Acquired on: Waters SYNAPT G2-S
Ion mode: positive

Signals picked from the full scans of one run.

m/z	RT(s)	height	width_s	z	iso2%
268.130	523	6.9e2	6	-	-
320.034	523	4.7e2	7	-	-
338.145	523	4.2e2	15	-	-
212.055	524	1.2e3	4	-	-
487.155	524	1.0e3	13	-	-
375.096	524	8.5e2	7	1	-
745.264	524	7.5e2	11	-	-
237.159	524	5.5e2	9	-	-
336.006	524	5.5e2	5	-	-
288.166	524	4.6e2	18	-	-
439.168	524	3.8e2	8	-	-
281.091	524	3.8e2	6	-	-
180.102	524	3.8e2	17	-	-
145.060	525	1.3e3	7	-	-
136.061	525	1.2e3	37	-	-
515.535	525	9.9e2	58	-	-
215.139	525	6.9e2	6	-	-
213.048	525	6.2e2	7	-	-
342.139	525	5.2e2	5	-	-
359.123	525	4.9e2	9	-	-
545.130	525	3.4e2	5	-	-
226.071	526	1.4e3	4	-	-
643.254	526	6.0e2	15	-	-
275.134	526	5.5e2	6	-	-
212.091	527	7.0e2	11	-	-
465.148	527	6.3e2	19	-	-
610.279	527	5.2e2	15	-	-
246.098	527	5.0e2	9	-	-
543.239	527	4.5e2	8	-	-
265.116	527	4.1e2	10	-	-
488.160	527	3.5e2	20	-	-
243.097	528	8.7e2	22	-	-
279.093	528	6.1e2	24	-	-
365.104	528	4.3e2	12	-	-
300.152	528	3.8e2	7	-	-
274.103	529	1.4e3	6	-	-
206.044	529	8.5e2	4	-	-
396.159	529	7.7e2	6	-	-
411.101	529	6.4e2	6	-	-
325.175	529	6.3e2	5	-	-
